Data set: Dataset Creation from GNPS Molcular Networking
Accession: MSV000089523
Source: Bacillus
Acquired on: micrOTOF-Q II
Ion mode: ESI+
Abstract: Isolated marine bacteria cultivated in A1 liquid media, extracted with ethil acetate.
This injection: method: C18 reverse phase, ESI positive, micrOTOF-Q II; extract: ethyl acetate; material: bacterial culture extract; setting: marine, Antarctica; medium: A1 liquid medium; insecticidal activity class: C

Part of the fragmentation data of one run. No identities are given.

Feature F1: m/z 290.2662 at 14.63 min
95.0779 (83); 103.0544 (58); 104.0670 (70); 105.0810 (58); 108.0900 (83); 111.1381 (45); 113.9636 (33); 115.0741 (62); 115.9619 (48); 119.0807 (95); 131.9539 (58); 137.0721 (63); 144.0853 (100); 148.0457 (45); 232.2553 (55); 272.1110 (30); 273.1292 (72); 274.0912 (57); 288.0313 (82); 288.1605 (53); 288.6966 (37)

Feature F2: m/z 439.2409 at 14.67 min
90.0571 (9); 92.0489 (10); 98.0539 (10); 119.0550 (13); 119.1031 (10); 123.0546 (25); 126.0374 (10); 130.0691 (14); 144.0781 (13); 172.1308 (11); 278.1400 (16); 296.2278 (10); 306.2461 (10); 310.1252 (12); 327.1549 (17); 334.2390 (17); 365.2983 (10); 367.2288 (33); 385.2839 (10); 390.0890 (10); 395.2207 (9); 404.1341 (9); 404.2234 (11); 421.1934 (12); 421.3436 (13); 422.3185 (16); 423.1593 (9); 439.2364 (100)

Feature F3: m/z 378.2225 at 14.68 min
91.0489 (6); 96.0754 (6); 121.0553 (7); 122.0845 (6); 128.0582 (5); 129.0355 (6); 130.0654 (10); 265.0463 (6); 266.0248 (7); 270.2017 (5); 273.1885 (5); 280.0716 (8); 282.1120 (5); 290.1563 (6); 307.1207 (10); 307.2471 (5); 318.1129 (12); 321.0833 (5); 321.1730 (5); 332.0435 (6); 335.1931 (6); 345.1761 (6); 357.2835 (6); 358.2875 (14); 359.2501 (7); 360.1650 (17); 376.2234 (9); 378.2221 (100)

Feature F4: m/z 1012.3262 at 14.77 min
137.0169 (36); 266.0676 (53); 269.1094 (54); 295.2246 (33); 307.1140 (48); 325.1484 (34); 355.1349 (34); 378.1146 (64); 396.2719 (39); 441.0718 (34); 479.1764 (55); 480.1850 (51); 481.2436 (34); 508.1849 (33); 537.1967 (42); 562.2289 (35); 584.3289 (47); 601.1600 (33); 604.2306 (37); 656.1716 (45); 684.2325 (41); 687.1940 (35); 690.2128 (57); 819.2664 (55); 820.2683 (36); 895.2742 (100); 896.2500 (53); 1012.3214 (88)

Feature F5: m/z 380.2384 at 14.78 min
95.0488 (5); 107.0502 (7); 120.0397 (4); 129.0577 (4); 130.0572 (6); 137.1697 (4); 138.0163 (5); 269.1747 (4); 275.1872 (5); 277.0264 (4); 287.1658 (8); 289.1308 (4); 291.0737 (5); 291.1449 (5); 292.2090 (4); 303.1468 (4); 310.1575 (5); 311.2022 (4); 318.1654 (9); 319.1642 (14); 327.1152 (4); 333.0764 (4); 362.2290 (8); 363.1469 (4); 365.1704 (4); 377.2597 (4); 378.2429 (23); 380.2376 (100)

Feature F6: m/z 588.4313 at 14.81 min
95.0787 (8); 103.0439 (10); 110.0583 (9); 144.0838 (18); 248.9325 (7); 260.1146 (8); 263.1892 (8); 266.1209 (8); 268.1227 (8); 282.1705 (8); 288.2016 (8); 302.2225 (9); 303.0155 (8); 309.2286 (8); 312.1613 (8); 344.1769 (8); 355.2497 (10); 363.2024 (9); 382.1232 (7); 415.2612 (23); 429.2999 (10); 465.3433 (9); 553.3976 (100); 554.4036 (26); 567.3257 (8); 571.4109 (27); 586.3008 (20); 588.4252 (42)

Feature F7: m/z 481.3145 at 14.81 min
97.0695 (18); 103.0509 (1); 107.0443 (1); 109.0719 (1); 116.0552 (1); 117.0703 (3); 143.0646 (1); 144.0777 (6); 267.0891 (1); 274.1187 (1); 279.2155 (1); 303.1107 (1); 304.1273 (1); 304.2249 (1); 320.1010 (2); 326.1445 (1); 334.1151 (1); 337.2531 (1); 338.2447 (13); 339.2451 (1); 413.1044 (1); 426.2514 (1); 428.2537 (1); 443.2993 (1); 447.2230 (1); 466.3187 (1); 479.2746 (4); 481.3140 (100)

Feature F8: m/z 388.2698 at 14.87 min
105.0691 (22); 107.0922 (6); 111.0442 (10); 119.0858 (9); 132.0858 (5); 149.0134 (5); 260.0709 (5); 263.2011 (6); 265.2291 (8); 270.2024 (7); 281.2103 (7); 283.1981 (8); 300.2221 (16); 301.0684 (5); 301.2164 (14); 308.2578 (11); 312.2065 (6); 336.2508 (22); 338.2657 (22); 350.2662 (13); 351.2132 (6); 352.2767 (50); 353.2704 (16); 354.2607 (100); 355.2596 (31); 368.4069 (5); 370.2719 (12); 386.3418 (6)

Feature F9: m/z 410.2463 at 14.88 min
97.0731 (17); 107.0619 (18); 119.1108 (22); 128.0070 (18); 130.0539 (18); 146.0553 (22); 278.1193 (18); 279.1654 (15); 282.1040 (18); 296.0795 (17); 303.0565 (14); 320.2254 (19); 337.2415 (20); 339.2455 (15); 341.2434 (100); 348.2713 (16); 349.1930 (14); 350.1861 (24); 355.2745 (17); 359.2563 (36); 362.3074 (21); 363.0658 (15); 366.1809 (14); 373.2500 (14); 374.1402 (16); 377.2786 (21); 392.2419 (28); 408.2715 (37)

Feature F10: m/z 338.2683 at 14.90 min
95.0772 (69); 97.0539 (28); 108.1023 (26); 109.0998 (27); 116.0549 (59); 120.0757 (25); 122.0612 (25); 124.0503 (25); 130.0731 (25); 143.0798 (29); 144.0810 (23); 151.1511 (32); 262.2481 (54); 266.0505 (30); 275.1849 (23); 290.1492 (23); 292.2547 (29); 294.0997 (24); 296.1505 (37); 304.2843 (50); 311.1347 (35); 318.1061 (29); 318.2001 (27); 319.1847 (27); 321.1585 (28); 322.2603 (25); 323.2345 (27); 338.2700 (100)

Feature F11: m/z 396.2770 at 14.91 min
98.0931 (13); 394.3084 (100)

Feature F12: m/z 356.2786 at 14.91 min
91.0514 (13); 92.0546 (14); 95.0765 (20); 96.0771 (29); 97.0702 (11); 105.0681 (13); 107.0835 (27); 109.0958 (60); 111.0576 (14); 121.0976 (41); 122.0860 (12); 128.0467 (47); 130.0608 (17); 135.1138 (11); 153.0616 (12); 262.2559 (38); 265.1881 (12); 282.1999 (12); 283.1723 (11); 293.1632 (14); 294.1646 (17); 304.2631 (100); 309.1097 (11); 316.1325 (13); 322.2718 (43); 336.2469 (14); 338.2712 (95); 340.2493 (43)

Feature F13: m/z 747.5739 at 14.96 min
90.0495 (3); 95.0815 (2); 109.1032 (4); 338.2660 (82); 339.2689 (26); 340.2549 (8); 343.1357 (2); 354.2754 (3); 355.2532 (5); 356.2790 (66); 357.2818 (20); 358.2611 (8); 360.2735 (4); 374.2880 (100); 375.2914 (32); 376.2965 (4); 378.2302 (2); 394.2994 (3); 396.2711 (14); 397.2910 (4); 404.2346 (3); 418.2493 (6); 419.2401 (2)

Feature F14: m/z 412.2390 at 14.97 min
111.1141 (41); 112.8794 (39); 115.0173 (48); 121.0367 (55); 123.1229 (46); 126.0487 (39); 255.1992 (43); 257.2063 (46); 279.0933 (52); 282.1072 (39); 285.1445 (41); 293.2260 (43); 294.1450 (46); 300.1473 (46); 303.1987 (55); 321.2039 (62); 324.1513 (70); 330.2228 (54); 336.0837 (42); 340.1979 (51); 341.2367 (39); 352.2381 (45); 355.1586 (49); 359.2752 (42); 370.1815 (43); 377.2062 (70); 392.1981 (48); 410.2690 (100)

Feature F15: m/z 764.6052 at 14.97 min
109.0971 (3); 286.2006 (4); 287.2036 (2); 292.2512 (2); 324.2502 (4); 328.1247 (2); 338.2633 (23); 339.2693 (6); 342.2570 (15); 343.2650 (4); 353.2499 (2); 356.2779 (19); 357.2814 (4); 360.2765 (12); 361.2746 (3); 374.2878 (100); 375.2912 (18); 376.2805 (3); 390.2171 (3); 391.1106 (7); 392.1071 (3); 392.2336 (9); 393.2338 (2); 394.2841 (15); 395.2906 (4); 396.2718 (31); 404.2279 (6)

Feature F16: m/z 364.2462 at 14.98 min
91.0494 (35); 101.0668 (31); 105.0689 (78); 106.0431 (28); 108.0386 (34); 112.0597 (30); 115.0542 (28); 119.0786 (30); 120.0789 (28); 131.0783 (33); 147.1129 (39); 203.1346 (36); 207.0852 (37); 275.2089 (32); 277.2150 (100); 286.2072 (61); 287.1992 (41); 288.2387 (30); 291.0653 (28); 293.1001 (30); 294.1773 (30); 312.1972 (33); 324.2106 (30); 329.2040 (85); 344.6892 (41); 347.1955 (28); 348.1692 (50); 349.1101 (28)

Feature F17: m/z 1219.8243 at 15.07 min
271.1708 (3); 317.2275 (2); 335.2384 (10); 336.2384 (2); 353.2451 (68); 354.2492 (17); 355.2556 (2); 371.2579 (36); 372.2596 (11); 386.3006 (2); 389.2675 (63); 390.2693 (16); 391.2770 (2); 404.2917 (3); 813.5485 (100); 814.5527 (50); 815.5536 (16); 816.5532 (5)

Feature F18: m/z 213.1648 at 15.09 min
96.0824 (9); 98.0518 (28); 100.0742 (100); 106.0704 (18); 110.0616 (39); 117.0522 (34); 128.0655 (7); 141.0480 (14); 169.1446 (3); 171.1146 (22); 181.2289 (16); 207.8627 (6)

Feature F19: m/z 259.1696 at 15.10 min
86.0917 (9); 94.0612 (6); 96.0412 (3); 97.0506 (3); 100.0737 (37); 101.0324 (3); 101.0773 (3); 103.0490 (2); 108.0543 (3); 110.0608 (2); 111.0573 (2); 112.0379 (3); 115.0534 (15); 128.0691 (28); 129.0938 (4); 132.0985 (10); 138.0894 (9); 139.0933 (3); 141.1033 (6); 145.0968 (61); 146.0849 (21); 147.0822 (5); 157.0971 (100); 158.1025 (9); 171.1172 (9); 213.1605 (24); 214.1608 (7); 254.1774 (2)

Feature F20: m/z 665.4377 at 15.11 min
100.0704 (2); 115.0466 (2); 128.0694 (2); 145.0958 (11); 146.0843 (4); 157.0995 (12); 213.1622 (5); 259.1661 (100); 260.1672 (21); 261.1732 (4); 307.2393 (3); 353.2448 (11); 371.2602 (5); 389.2674 (15); 390.2643 (4); 407.2762 (15); 408.2757 (4)

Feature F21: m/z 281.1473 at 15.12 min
93.0644 (79); 105.0655 (85); 106.0718 (69); 108.0693 (92); 115.0510 (75); 143.0931 (73); 169.0694 (100); 198.8378 (33); 251.0901 (71); 255.1226 (42); 262.0540 (65); 263.0803 (48); 279.2185 (31)

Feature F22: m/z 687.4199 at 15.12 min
281.1471 (100); 282.1493 (17); 322.1714 (7); 353.2492 (3); 354.2448 (2); 355.2519 (5); 372.2496 (2); 373.2776 (2); 389.2529 (3); 390.2803 (3); 391.2822 (2); 407.2671 (3); 408.2820 (4); 409.2705 (2); 425.3129 (2); 429.2581 (99); 430.2644 (26); 431.2671 (3); 447.2650 (6); 470.2835 (11); 471.2913 (6)

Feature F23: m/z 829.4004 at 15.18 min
285.0888 (8); 295.0675 (7); 326.1168 (5); 353.2498 (16); 354.2394 (8); 360.2684 (7); 371.2485 (8); 374.2828 (5); 380.2179 (5); 382.2538 (21); 383.2253 (5); 389.2701 (15); 397.1147 (11); 407.2827 (17); 408.2758 (14); 424.2999 (15); 425.2902 (12); 463.1840 (7); 471.2639 (10); 472.2737 (12); 553.2286 (5); 554.2251 (6); 571.2443 (100); 572.2427 (72); 573.2385 (25); 574.1743 (6); 612.2670 (9); 613.2614 (15)

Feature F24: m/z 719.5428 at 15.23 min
95.0805 (3); 109.0999 (4); 267.2330 (3); 286.2054 (2); 324.2510 (16); 325.2586 (3); 342.2626 (100); 343.2677 (20); 344.2514 (3); 360.2728 (25); 361.2782 (6); 396.2693 (8); 397.2691 (3); 398.2301 (3)

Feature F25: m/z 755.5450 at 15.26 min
380.2410 (3); 382.2548 (100); 383.2590 (24); 394.2514 (5); 395.2469 (9); 396.2684 (56); 397.2698 (17); 398.2349 (7); 399.2445 (3)

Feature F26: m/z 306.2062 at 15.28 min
91.0413 (42); 93.0575 (32); 105.0818 (62); 107.0746 (50); 108.0866 (50); 109.0761 (46); 118.0709 (40); 119.0767 (100); 120.0842 (62); 125.0151 (46); 129.0590 (38); 135.1139 (38); 137.0441 (49); 253.7537 (18); 253.8441 (16); 262.1382 (24); 262.8869 (27); 263.1959 (14); 264.1275 (21); 264.9889 (20); 272.1311 (39); 273.1979 (43); 278.0806 (23); 279.1411 (38); 287.1050 (40); 287.2212 (35); 289.1195 (58); 304.1826 (48)

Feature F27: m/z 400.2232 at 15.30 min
98.0956 (2); 102.0479 (2); 115.0504 (2); 117.0581 (3); 118.0567 (2); 129.0551 (13); 130.0575 (5); 133.0510 (9); 144.0435 (2); 155.0592 (2); 173.0700 (5); 253.1110 (2); 258.0859 (2); 270.1010 (2); 283.0897 (2); 310.0745 (2); 319.2505 (2); 329.2421 (4); 336.2452 (3); 347.2630 (4); 364.2600 (3); 373.1103 (2); 382.1529 (2); 382.2417 (2); 382.3537 (2); 384.3980 (2); 398.3387 (24); 400.2224 (100)

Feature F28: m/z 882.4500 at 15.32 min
98.0265 (15); 111.1130 (16); 273.0845 (17); 295.0837 (16); 313.0963 (16); 325.1059 (44); 326.1073 (67); 332.3656 (16); 342.9091 (20); 349.1308 (67); 351.1430 (17); 361.2457 (19); 362.2743 (34); 379.1425 (24); 379.2625 (58); 380.2668 (100); 381.2640 (39); 400.2164 (23); 402.2037 (18); 413.2055 (19); 457.2469 (16); 499.2718 (19); 524.2958 (18); 535.1913 (15); 672.1923 (16); 690.2192 (36); 691.2526 (18); 747.2506 (15)

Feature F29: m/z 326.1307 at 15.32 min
91.0496 (6); 103.0491 (7); 104.0530 (10); 105.0695 (12); 107.0880 (9); 109.0996 (6); 112.0363 (14); 117.0837 (6); 118.0653 (17); 130.0619 (27); 131.0563 (6); 136.0378 (7); 140.0466 (12); 151.0600 (6); 163.0870 (6); 185.0625 (8); 186.0712 (6); 255.1912 (7); 262.1009 (18); 270.2972 (5); 273.1661 (6); 280.1335 (100); 281.1392 (33); 287.0249 (6); 289.1178 (8); 291.1926 (11); 308.0917 (6); 324.1850 (7)

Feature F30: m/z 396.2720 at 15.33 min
97.0718 (4); 98.0907 (21); 105.0746 (6); 109.1007 (8); 115.0671 (5); 118.0693 (6); 119.0955 (5); 125.0682 (5); 255.1782 (4); 262.1805 (4); 265.2368 (4); 292.2512 (5); 320.0265 (5); 324.3069 (4); 327.1369 (4); 327.2573 (7); 335.1297 (7); 346.2818 (7); 350.0968 (4); 365.1536 (11); 369.2019 (4); 370.1686 (4); 377.2760 (6); 378.1610 (5); 381.1423 (9); 381.2510 (4); 394.2589 (34); 396.2769 (100)

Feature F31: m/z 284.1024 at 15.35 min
95.0815 (6); 98.0521 (5); 103.0516 (12); 112.0538 (4); 115.0571 (7); 118.0583 (8); 130.0102 (2); 139.9468 (4); 140.0505 (100); 141.0506 (27); 143.0753 (8); 146.0550 (6); 146.9515 (4); 153.0878 (7); 154.0590 (7); 159.0788 (8); 167.0575 (12); 168.0568 (14); 168.8261 (3); 169.1249 (8); 185.0767 (10); 193.8626 (5); 238.0918 (5); 239.0963 (5); 265.1088 (5); 268.2341 (3); 279.0481 (8); 282.0600 (6)

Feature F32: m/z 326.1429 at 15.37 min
98.9766 (10); 107.0760 (8); 109.0223 (9); 109.0961 (9); 111.0805 (9); 112.0335 (8); 130.0641 (7); 131.0690 (9); 136.0134 (7); 140.0536 (16); 145.0594 (11); 159.0867 (9); 186.1098 (8); 253.0240 (8); 257.0945 (7); 261.0191 (12); 262.1052 (19); 280.1364 (100); 281.1465 (22); 285.2661 (9); 287.0804 (9); 291.0879 (8); 293.2034 (8); 300.2005 (11); 307.2455 (7); 309.1081 (9); 314.0913 (7); 323.2325 (10)

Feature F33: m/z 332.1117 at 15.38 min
77.0355 (48); 97.0656 (54); 105.0653 (40); 106.1009 (58); 107.0782 (36); 109.0749 (57); 128.0555 (75); 130.0716 (62); 132.0854 (55); 149.0289 (42); 156.0786 (52); 259.0408 (48); 260.1960 (62); 261.1626 (57); 277.2194 (73); 278.1024 (42); 287.0920 (43); 288.1393 (38); 290.1459 (39); 292.1812 (37); 295.0694 (60); 302.3069 (45); 313.1827 (37); 313.2780 (57); 314.1026 (55); 315.1158 (100); 316.1154 (74); 330.1661 (45)

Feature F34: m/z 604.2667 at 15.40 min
105.0454 (15); 119.0769 (19); 123.0771 (19); 130.0515 (25); 256.1300 (19); 268.1250 (15); 287.1644 (18); 293.0784 (17); 310.2050 (17); 317.1383 (34); 329.1626 (17); 330.1766 (19); 331.1782 (16); 338.0612 (18); 342.2505 (21); 352.1670 (18); 387.3276 (17); 404.3289 (18); 436.1782 (17); 454.1904 (26); 455.2152 (17); 457.1543 (18); 484.2395 (16); 513.1819 (17); 520.3214 (17); 546.2339 (21); 602.3320 (25); 604.2634 (100)

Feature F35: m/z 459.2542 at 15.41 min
95.0586 (2); 96.0741 (1); 103.0559 (1); 113.0874 (1); 115.0671 (1); 129.0824 (1); 143.0686 (3); 144.0846 (6); 173.1076 (2); 257.0864 (1); 259.0684 (1); 295.1219 (1); 316.1807 (21); 317.1818 (6); 319.1827 (2); 320.0487 (1); 330.2203 (1); 332.1865 (1); 336.2352 (1); 340.2412 (2); 344.2949 (1); 403.3235 (2); 405.3021 (1); 423.2795 (1); 425.3545 (1); 439.3411 (1); 441.3019 (1); 459.2515 (100)

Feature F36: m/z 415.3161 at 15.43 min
95.0117 (31); 95.0772 (42); 109.0889 (30); 112.0873 (68); 123.0361 (36); 132.0629 (32); 229.0996 (34); 249.1158 (33); 271.1622 (33); 290.1323 (36); 294.2009 (36); 298.1477 (34); 306.0196 (35); 308.1558 (55); 326.1155 (52); 329.2840 (37); 331.1653 (30); 338.2527 (35); 344.1242 (34); 364.2815 (34); 370.2415 (33); 379.2720 (35); 380.3057 (87); 382.2744 (77); 386.1804 (30); 386.7057 (30); 396.3416 (34); 397.3182 (100)

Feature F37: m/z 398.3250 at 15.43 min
91.0477 (6); 98.0938 (7); 100.0945 (7); 104.0670 (7); 111.0795 (9); 129.0636 (8); 133.0477 (14); 273.1786 (7); 285.0711 (8); 291.1071 (6); 294.1097 (8); 309.2473 (10); 313.2515 (6); 327.2670 (65); 328.2699 (19); 329.2491 (6); 335.1431 (6); 339.1809 (6); 345.2739 (35); 346.2637 (17); 354.2249 (6); 361.2523 (7); 362.2527 (6); 363.1660 (6); 364.2849 (30); 366.1596 (8); 382.2805 (19); 396.2644 (100)

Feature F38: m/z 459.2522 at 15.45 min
95.0569 (4); 96.0506 (1); 110.1093 (1); 117.0684 (2); 128.0973 (1); 143.0725 (2); 144.0771 (9); 156.1086 (1); 260.1072 (1); 291.1394 (1); 316.1771 (24); 317.1819 (6); 318.1787 (1); 334.1127 (1); 352.2043 (1); 356.2622 (1); 361.1609 (1); 370.1812 (1); 376.2437 (1); 385.2892 (1); 386.3157 (1); 398.2572 (1); 404.3151 (1); 431.1443 (1); 433.1471 (1); 443.1437 (1); 457.2193 (1); 459.2550 (100)

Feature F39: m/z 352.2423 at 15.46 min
91.0505 (30); 93.0607 (8); 95.0786 (30); 104.0829 (10); 105.0749 (12); 106.0786 (11); 107.0770 (27); 116.0653 (9); 117.0712 (11); 120.0617 (8); 149.1190 (9); 172.0639 (10); 259.1969 (18); 264.0763 (10); 276.2019 (8); 277.2167 (100); 278.2067 (17); 279.0732 (10); 293.2023 (11); 296.1451 (10); 301.2016 (8); 306.2301 (20); 329.0704 (8); 330.1284 (12); 334.2664 (16); 335.0575 (25); 350.1261 (10); 350.2284 (11)

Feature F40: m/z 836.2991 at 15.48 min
144.0796 (23); 295.0806 (33); 296.0836 (20); 301.1373 (18); 315.0860 (25); 326.2485 (19); 334.2302 (18); 366.2162 (17); 367.2097 (19); 368.2049 (17); 369.2526 (17); 370.2750 (20); 372.2686 (18); 394.2556 (22); 407.1191 (19); 410.3115 (19); 411.1077 (21); 427.2771 (22); 437.3015 (19); 439.2750 (28); 451.3129 (24); 464.1624 (26); 465.1662 (17); 465.2766 (22); 466.3065 (100); 468.2181 (24); 488.2116 (18); 533.0973 (17)

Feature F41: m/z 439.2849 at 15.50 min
110.0787 (1); 115.0494 (3); 117.0691 (3); 118.0755 (1); 130.0596 (1); 144.0817 (9); 145.0798 (1); 153.1423 (2); 157.0187 (1); 168.0717 (1); 272.1772 (1); 284.1682 (2); 285.1840 (1); 294.1572 (1); 296.2130 (13); 297.2233 (1); 345.1230 (1); 350.2040 (1); 351.2061 (1); 377.1383 (1); 386.1719 (2); 402.2139 (1); 402.6946 (1); 412.2193 (2); 420.2268 (1); 423.2951 (1); 437.2596 (2); 439.2820 (100)

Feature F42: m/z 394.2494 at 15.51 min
92.0526 (13); 98.0938 (31); 105.0670 (14); 109.0949 (9); 119.0836 (12); 138.9865 (13); 144.0798 (10); 150.0285 (11); 163.0499 (16); 186.0146 (10); 278.1450 (9); 281.2237 (9); 291.2093 (13); 294.1332 (10); 299.1887 (13); 303.1155 (10); 304.2088 (10); 306.1311 (11); 321.0961 (11); 323.2129 (16); 333.1485 (15); 352.2873 (11); 360.1560 (9); 374.2193 (17); 377.3234 (10); 378.2506 (17); 379.3159 (13); 392.2373 (100)

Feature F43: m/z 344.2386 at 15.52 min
91.0468 (57); 95.0796 (98); 96.0910 (35); 97.0651 (65); 98.0667 (38); 103.0501 (40); 105.0682 (57); 107.0869 (58); 108.0869 (34); 109.0944 (63); 110.1347 (36); 119.0819 (35); 131.0811 (56); 269.2019 (71); 271.2098 (42); 279.1658 (37); 280.2268 (47); 284.1780 (42); 290.1598 (37); 293.0505 (37); 307.1960 (53); 308.2181 (100); 311.0630 (36); 324.2078 (38); 326.0697 (36); 326.2078 (76); 327.2428 (56); 342.1756 (42)

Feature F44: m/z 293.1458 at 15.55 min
91.0483 (9); 92.0640 (7); 95.0782 (4); 98.0560 (10); 100.0368 (4); 103.0503 (80); 104.0560 (6); 105.0717 (7); 106.0697 (9); 107.0494 (6); 108.0831 (5); 115.9529 (5); 117.0597 (20); 118.0596 (5); 119.0665 (6); 120.0792 (100); 121.0906 (11); 127.0213 (7); 128.0827 (6); 137.0540 (5); 173.0736 (5); 247.1347 (17); 259.1970 (9); 267.0659 (5); 275.1057 (7); 276.1122 (8); 277.1059 (6); 279.1080 (5)

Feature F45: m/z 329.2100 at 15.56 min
91.0486 (50); 98.9962 (36); 101.0578 (26); 102.0834 (31); 103.0472 (29); 105.0224 (33); 105.0927 (31); 106.0743 (27); 109.0918 (43); 110.1111 (31); 120.0378 (30); 123.0423 (70); 162.0936 (26); 183.0582 (32); 257.1958 (37); 262.1816 (33); 264.1086 (28); 277.1997 (28); 281.1332 (28); 282.1278 (33); 295.2171 (28); 300.0995 (29); 310.2285 (33); 311.2585 (28); 312.2120 (31); 313.2745 (27); 314.1681 (34); 327.1541 (100)

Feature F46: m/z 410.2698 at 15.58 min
95.0821 (3); 105.0632 (6); 116.0687 (3); 119.0807 (5); 133.0985 (3); 173.0955 (4); 250.9108 (5); 253.1198 (5); 255.1639 (3); 274.0587 (3); 302.1585 (2); 303.1254 (3); 308.2650 (3); 320.1476 (3); 336.2110 (3); 337.2018 (3); 341.2514 (9); 346.1364 (3); 348.0191 (3); 350.2194 (4); 357.2189 (3); 359.2597 (6); 370.2669 (3); 391.2516 (3); 392.1304 (3); 393.1848 (3); 408.2715 (12); 410.2759 (100)

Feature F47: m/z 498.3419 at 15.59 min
119.0499 (6); 133.0896 (6); 151.0661 (6); 177.1003 (6); 263.1218 (7); 283.2285 (7); 287.1082 (8); 290.0340 (6); 300.0526 (6); 301.1910 (6); 303.0905 (6); 305.0917 (6); 310.1628 (6); 314.1163 (6); 323.1161 (6); 323.1949 (6); 331.0544 (6); 340.1434 (7); 355.2446 (10); 394.3082 (6); 400.1984 (7); 411.3245 (6); 417.3084 (6); 426.2949 (6); 462.2963 (6); 464.2724 (28); 496.2351 (7); 498.3378 (100)

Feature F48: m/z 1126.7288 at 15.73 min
339.2683 (3); 357.2782 (100); 358.2810 (28); 359.2809 (4); 375.2888 (11); 376.2917 (3); 393.2983 (2); 537.3398 (3); 555.3500 (16); 556.3569 (6); 572.3787 (29); 573.3836 (10); 574.3883 (3); 577.3351 (13); 1126.7251 (12)

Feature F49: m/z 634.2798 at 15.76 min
266.2070 (56); 276.1634 (64); 285.1515 (68); 287.0948 (64); 288.1399 (86); 302.0810 (69); 307.2170 (78); 314.2003 (64); 315.1255 (58); 316.1711 (64); 323.2064 (91); 325.2188 (65); 355.0160 (63); 356.2864 (56); 364.1732 (56); 370.1225 (68); 374.0803 (70); 377.2457 (90); 391.1873 (99); 393.3214 (88); 414.2225 (80); 422.2008 (58); 437.2597 (56); 590.2116 (58); 615.4377 (75); 617.4020 (59); 618.4622 (60); 632.3696 (100)

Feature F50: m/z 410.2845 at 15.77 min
97.0730 (82); 98.0727 (10); 107.0806 (7); 115.0533 (11); 119.0778 (7); 121.0986 (15); 123.0424 (7); 144.0717 (21); 187.9775 (7); 251.1020 (11); 267.2076 (100); 268.2011 (8); 276.1867 (9); 296.1172 (7); 299.1424 (7); 324.1759 (8); 336.3172 (7); 338.2526 (7); 350.2383 (24); 352.2397 (9); 354.2265 (19); 355.2595 (17); 356.2553 (13); 359.2712 (7); 373.2577 (10); 387.9270 (7); 392.2188 (7); 408.2836 (17)

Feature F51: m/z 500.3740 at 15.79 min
103.0522 (12); 103.0953 (13); 111.0594 (11); 117.0869 (25); 144.0847 (20); 160.0924 (12); 270.0804 (11); 271.1600 (10); 274.1309 (10); 276.1298 (13); 281.1943 (12); 283.0677 (11); 296.1205 (10); 299.2598 (11); 347.6678 (11); 366.2510 (11); 384.1672 (10); 388.0626 (11); 392.2007 (10); 412.2887 (10); 424.2171 (10); 447.2816 (18); 464.2726 (16); 470.2008 (14); 483.3602 (24); 484.3614 (22); 486.1458 (11); 498.3369 (100)
